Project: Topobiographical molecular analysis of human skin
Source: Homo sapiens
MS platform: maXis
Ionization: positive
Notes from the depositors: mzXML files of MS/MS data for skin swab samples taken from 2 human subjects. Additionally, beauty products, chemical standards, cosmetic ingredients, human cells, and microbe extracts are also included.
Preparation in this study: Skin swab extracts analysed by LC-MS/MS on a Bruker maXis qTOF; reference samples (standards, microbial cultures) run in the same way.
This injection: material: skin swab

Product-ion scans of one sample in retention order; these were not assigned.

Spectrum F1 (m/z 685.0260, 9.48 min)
ProductMz  norm. int.
173.1526  100.0
231.1944  67.9
298.7432  60.0
117.0902  51.5
683.4936  47.2
269.7211  46.7
233.1756  44.2
327.7637  38.2
347.2876  35.8
115.1127  33.3
682.5665  27.3
175.1290  26.0
232.1915  25.4
356.7857  24.8
365.1504  22.4
371.2496  21.2
289.2388  20.6
301.7355  20.6

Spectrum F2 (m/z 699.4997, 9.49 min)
ProductMz  norm. int.
696.5110  100.0
696.0097  51.7
697.0125  49.2
699.4896  20.7
697.5129  18.1
173.1535  6.4
115.1116  6.3
687.4987  6.0
687.9919  5.1
243.1765  3.4

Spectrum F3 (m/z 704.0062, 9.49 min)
ProductMz  norm. int.
365.1358  100.0
366.1361  37.5
309.2778  27.4
703.9986  22.4
699.9870  15.4
701.9976  14.7
701.5295  13.5
495.2675  12.7
310.2858  12.4
666.7575  11.6
700.4946  10.4
173.1509  10.0
359.9498  10.0
475.8383  9.6
701.6506  9.6
282.9514  9.3
323.2849  9.3
327.7554  9.3

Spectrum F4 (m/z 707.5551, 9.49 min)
ProductMz  norm. int.
365.1365  100.0
703.9916  30.2
366.1406  16.4
704.4968  14.8
704.9980  13.3
705.6100  12.3
173.1513  10.5
705.9922  9.5
301.7166  7.4
495.2727  7.2
705.6898  6.6
115.1111  6.4
478.6745  6.4
272.1966  6.1
291.2123  6.1
397.2302  6.1
582.3300  6.1
368.7693  5.9

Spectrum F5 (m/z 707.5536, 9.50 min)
ProductMz  norm. int.
707.5452  100.0
365.1362  95.7
704.4955  27.9
366.1426  24.2
704.9971  17.1
705.4948  16.1
705.5976  16.1
367.1477  15.4
703.9990  15.4
705.9983  14.4
423.8301  14.1
175.1327  13.4
704.6293  10.4
321.2519  9.4
356.7887  9.1
699.5330  9.1
452.2255  8.7
618.8397  8.1

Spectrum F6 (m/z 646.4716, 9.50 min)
ProductMz  norm. int.
644.4786  100.0
644.1426  70.9
644.8151  54.7
638.8026  20.7
646.4624  19.8
643.1559  19.5
173.1537  18.2
642.8252  17.3
643.8254  16.7
643.4952  13.1
233.1761  11.7
175.1321  10.2
638.4665  9.9
243.1749  9.5
117.0905  8.0
637.8138  7.8
639.1403  7.7
637.4828  7.6

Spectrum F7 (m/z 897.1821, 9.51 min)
ProductMz  norm. int.
897.1799  100.0
173.1537  24.5
231.1969  22.4
587.2971  11.8
261.2326  10.1
309.2188  10.1
892.6479  10.1
286.2184  9.7
312.3206  9.7
369.2624  9.7
115.1097  9.3
174.1530  9.3
350.2619  9.3
320.2193  8.9
698.9883  8.9
792.5286  8.9
175.1345  8.4
214.1568  8.4

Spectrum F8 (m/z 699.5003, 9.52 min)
ProductMz  norm. int.
696.5093  100.0
696.0079  71.8
697.0122  54.0
699.4899  25.7
697.5132  16.9
173.1529  7.4
115.1114  5.0
687.4974  3.3

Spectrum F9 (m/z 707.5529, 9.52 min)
ProductMz  norm. int.
365.1360  100.0
707.5465  59.4
366.1388  37.2
705.0001  28.9
704.4970  26.2
115.1135  10.5
231.1970  10.2
705.4900  10.2
117.0922  9.0
704.6016  7.5
705.6223  7.2
454.8206  6.0
321.2553  5.7
465.4139  5.7
515.0754  5.7
359.9424  5.5
705.1935  5.5
706.0056  5.5

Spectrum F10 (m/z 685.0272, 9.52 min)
ProductMz  norm. int.
685.0176  100.0
173.1544  55.2
117.0914  48.8
115.1109  34.0
231.1961  28.0
298.7392  28.0
241.2012  24.7
233.1751  20.8
330.2369  18.6
269.7174  15.4
270.2246  15.1
681.4939  15.1
174.1573  14.0
356.7821  13.6
487.3287  13.3
683.4584  13.3
328.2626  12.9
682.5539  12.9

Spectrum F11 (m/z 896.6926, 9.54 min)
ProductMz  norm. int.
896.6793  100.0
231.1931  24.5
186.1262  17.6
313.1979  15.5
115.1140  15.1
173.1558  14.7
291.2216  9.7
117.0942  9.0
185.1348  8.3
217.1847  8.3
698.4841  8.3
174.1607  7.9
349.2507  7.9
407.3072  7.2
696.4521  7.2
736.5589  7.2
894.6726  7.2
269.7261  6.8

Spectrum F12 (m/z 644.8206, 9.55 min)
ProductMz  norm. int.
642.8264  100.0
644.8129  69.5
643.1583  67.7
642.4910  59.1
636.8163  37.0
637.1503  32.8
637.4859  25.4
638.8018  24.1
117.0906  18.7
175.1320  18.1
173.1539  16.2
233.1727  15.3
115.1135  13.7
231.1957  12.2
638.4688  11.7
637.8212  11.0
269.7159  10.8
298.7420  10.2

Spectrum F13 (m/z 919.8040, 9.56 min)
ProductMz  norm. int.
677.9783  100.0
173.1544  81.3
789.9892  71.0
884.7811  61.7
601.5166  60.7
298.7385  51.4
917.1927  44.8
657.9709  43.9
790.9869  39.3
269.7160  38.3
883.7783  36.5
886.7761  31.8
339.2904  29.9
321.9302  29.0
916.1623  29.0
233.1831  27.1
602.5145  27.1
566.9540  26.2

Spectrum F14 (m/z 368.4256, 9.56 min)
ProductMz  norm. int.
368.4239  100.0
366.1402  34.0
324.3245  6.6
156.1111  4.5
243.0914  4.5
365.1475  3.9
366.1903  3.5

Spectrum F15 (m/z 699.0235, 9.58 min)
ProductMz  norm. int.
696.5102  100.0
696.0091  95.8
697.0109  42.8
173.1520  12.0
697.5121  10.2
687.4953  8.0
429.2765  4.8
687.9907  4.8
695.0383  4.8
695.5367  4.7
115.1081  4.7
621.4196  4.6
255.1561  4.4
311.2274  4.4
697.1541  3.5
503.3552  3.4
696.8376  3.4
688.5006  3.2

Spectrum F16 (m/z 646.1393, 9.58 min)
ProductMz  norm. int.
644.4790  100.0
644.1433  63.9
643.1580  41.1
646.1302  35.6
642.8248  30.5
638.4676  20.0
637.4858  19.3
643.4902  18.8
637.1495  15.0
638.8011  13.8
639.1310  12.1
173.1534  11.9
115.1112  11.6
642.4876  11.5
117.0911  10.1
637.8149  9.5
175.1326  8.7
636.8155  8.4

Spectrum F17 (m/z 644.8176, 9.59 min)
ProductMz  norm. int.
642.8249  100.0
642.4896  89.1
644.8132  61.2
643.1584  49.9
637.1494  34.0
636.8157  32.8
173.1536  25.0
638.8021  22.7
638.4687  19.2
117.0907  17.8
637.4850  17.7
637.8207  15.7
639.1373  14.7
233.1727  14.1
175.1353  12.9
115.1127  11.6
269.7190  10.8
231.1955  10.1

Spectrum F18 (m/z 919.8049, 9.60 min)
ProductMz  norm. int.
883.7755  100.0
601.5193  98.3
603.5324  82.7
884.7827  82.7
789.9922  57.0
677.9814  54.5
602.5142  52.1
173.1516  45.5
916.1794  40.5
233.1737  39.7
250.9076  29.8
565.9713  29.8
916.6864  28.9
231.1927  28.1
327.7697  28.1
545.9453  28.1
619.5334  28.1
349.2835  24.8

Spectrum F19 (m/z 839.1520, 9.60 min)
ProductMz  norm. int.
173.1518  100.0
233.1756  58.7
837.6221  42.7
825.1517  36.0
371.2434  30.7
837.2758  30.7
115.1085  29.3
117.0871  29.3
234.1819  29.3
291.2042  29.3
830.6163  29.3
175.1339  28.0
192.1355  28.0
601.4252  28.0
656.4784  28.0
186.1205  26.7
227.1945  26.7
231.1913  25.3

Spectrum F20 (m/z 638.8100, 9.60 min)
ProductMz  norm. int.
636.8129  100.0
637.1536  70.6
269.7207  35.1
173.1536  34.9
298.7394  31.7
117.0922  27.8
233.1736  26.2
327.7572  19.1
299.2401  18.7
115.1108  16.4
289.2376  15.7
231.1972  15.3
301.2210  14.6
250.1971  14.1
174.1552  13.4
175.1337  13.0
309.2332  12.5
234.1780  12.1

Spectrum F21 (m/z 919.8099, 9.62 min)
ProductMz  norm. int.
601.5193  100.0
677.9808  68.2
883.7737  58.5
602.5198  52.8
884.7640  48.9
603.5230  38.1
565.9622  34.1
789.9937  32.4
109.0975  22.2
233.1726  21.6
173.1539  21.0
885.7753  20.5
250.9100  19.3
135.1173  18.2
620.5220  18.2
916.6987  18.2
545.9521  17.6
543.9527  17.0

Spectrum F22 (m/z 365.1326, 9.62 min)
ProductMz  norm. int.
365.1364  100.0
243.0998  3.6
105.0384  2.2
151.0945  2.2
244.1073  1.7

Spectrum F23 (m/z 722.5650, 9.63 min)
ProductMz  norm. int.
714.5474  100.0
173.1549  91.2
714.0499  91.2
117.0914  66.7
463.3510  66.7
720.5823  64.9
414.8168  50.9
311.2271  47.4
329.2405  43.9
719.0790  43.9
719.9056  43.9
720.0417  43.9
231.1916  42.1
395.3113  42.1
595.8614  42.1
655.2372  42.1
399.1748  40.4
719.1590  40.4

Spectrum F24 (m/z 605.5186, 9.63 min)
ProductMz  norm. int.
605.5151  100.0
233.1759  15.1
173.1564  14.0
329.2369  11.6
365.1328  10.9
117.0915  10.1
231.1995  9.3
270.2162  9.3
301.7170  8.9
254.2214  8.5
131.0837  8.1
284.2677  8.1
157.1289  7.8
186.1181  7.8
272.2102  7.8
290.2386  7.8
326.2675  7.8
388.7845  7.8

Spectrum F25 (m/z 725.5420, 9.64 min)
ProductMz  norm. int.
722.5510  100.0
723.0553  67.2
725.5319  37.3
723.5551  29.9
173.1542  18.9
715.0541  12.1
117.0914  11.9
115.1135  11.5
722.0830  8.7
233.1763  8.0
654.9522  6.9
289.2335  5.9
327.7667  5.9
715.4689  5.9
145.1210  5.4
291.2081  5.4
386.2992  5.2
643.9424  5.2

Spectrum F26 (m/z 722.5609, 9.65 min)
ProductMz  norm. int.
722.5504  100.0
714.0438  10.3
714.5371  8.3
173.1537  6.8
117.0915  6.6
115.1121  4.6
720.5478  4.2
715.0416  4.0
233.1779  3.8
231.1935  2.7
269.7169  2.5
174.1600  2.0
716.5027  1.8
506.7168  1.8
717.0255  1.7
719.7960  1.6
175.1327  1.6
487.3348  1.6

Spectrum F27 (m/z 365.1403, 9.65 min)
ProductMz  norm. int.
365.1361  100.0
363.2058  1.9
227.1946  1.7
243.1028  1.5

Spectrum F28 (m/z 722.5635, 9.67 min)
ProductMz  norm. int.
722.5532  100.0
173.1523  9.8
115.1128  5.1
714.0356  4.8
117.0912  4.5
231.1944  3.5
715.0420  3.0
233.1706  2.9
714.5475  2.8
487.3332  2.6
175.1301  2.4
719.8742  2.3
357.2780  2.2
685.4310  2.0
720.5411  2.0
289.2433  2.0
269.7193  1.9
387.2677  1.9

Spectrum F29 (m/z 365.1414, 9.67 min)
ProductMz  norm. int.
165.0845  100.0
157.1260  91.7
135.1155  87.5
337.3846  87.5
218.9044  83.3
327.0894  79.2
243.0953  70.8
363.1317  70.8

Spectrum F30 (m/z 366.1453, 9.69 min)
ProductMz  norm. int.
243.0967  100.0
141.0398  61.5
129.9839  59.0
282.9477  59.0
316.3135  53.9
195.0953  51.3
319.2907  48.7

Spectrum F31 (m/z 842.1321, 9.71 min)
ProductMz  norm. int.
839.1370  100.0
838.6345  67.8
839.6403  58.7
840.1403  27.3
173.1557  22.9
115.1106  18.2
231.1956  17.8
117.0912  10.7
291.2221  8.9
175.1366  8.4
387.2718  8.4
429.2734  8.0
232.2023  7.3
602.4199  7.1
311.2183  6.7
810.0521  6.4
359.2633  6.2
101.0965  5.8

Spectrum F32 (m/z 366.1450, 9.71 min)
ProductMz  norm. int.
105.0291  100.0
151.0981  70.7
129.9890  58.5
348.3476  51.2
130.1155  48.8
293.2057  48.8
243.1005  41.5

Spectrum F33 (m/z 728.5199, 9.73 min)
ProductMz  norm. int.
725.5320  100.0
725.0302  70.3
726.0308  49.0
726.5330  23.8
173.1549  7.6
115.1131  3.9
159.1363  3.6
243.1735  3.5
272.1966  3.5

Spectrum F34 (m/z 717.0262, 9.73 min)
ProductMz  norm. int.
714.5411  100.0
173.1524  91.1
714.0362  73.2
231.1959  70.6
117.0914  62.5
715.0468  60.7
115.1112  47.3
299.2433  45.5
307.2534  31.2
473.3651  26.8
270.2176  25.9
289.2364  25.0
349.2565  25.0
405.3275  25.0
330.7388  24.1
566.9032  24.1
241.1887  23.2
331.2380  23.2

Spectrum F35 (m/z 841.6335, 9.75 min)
ProductMz  norm. int.
839.1384  100.0
839.6362  91.0
838.6365  83.6
173.1523  28.1
115.1121  12.5
231.1971  9.0
117.0924  8.5
175.1350  7.7
185.1351  7.7
485.3445  7.5
291.2187  6.7
367.2729  6.2
233.1746  5.8
327.7629  5.4
255.1596  5.0
487.3158  5.0
834.1893  5.0
617.4111  4.8

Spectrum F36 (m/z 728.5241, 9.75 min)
ProductMz  norm. int.
725.5339  100.0
725.0319  84.1
726.0345  53.7
726.5327  21.3
173.1519  5.4
231.1994  3.9
243.1715  3.5
717.0198  3.4

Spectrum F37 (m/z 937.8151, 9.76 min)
ProductMz  norm. int.
601.5179  100.0
603.5318  57.6
883.7730  51.8
602.5219  43.0
884.7764  36.7
604.5370  20.5
619.5297  14.6
885.7773  14.5
263.2365  14.4
109.1014  11.7
339.2879  11.5
920.8019  11.5
919.7952  11.5
937.8066  10.2
121.1004  8.6
901.7866  8.4
605.5441  7.9
247.2404  6.7

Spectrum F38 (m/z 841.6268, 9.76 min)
ProductMz  norm. int.
839.1357  100.0
838.6333  95.1
841.6158  80.6
839.6389  66.3
115.1113  19.2
173.1535  18.8
117.0904  17.4
231.1957  14.5
233.1742  13.5
174.1569  9.0
175.1347  8.4
838.2747  8.0
369.2662  7.4
834.0961  7.0
839.7176  7.0
203.1694  6.5
429.2794  6.5
118.0881  5.7

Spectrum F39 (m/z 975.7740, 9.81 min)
ProductMz  norm. int.
975.7646  100.0
780.9457  5.7
502.3850  5.4
971.8358  5.1
973.1998  5.1
973.7581  4.9
972.7092  4.6
971.7105  3.8
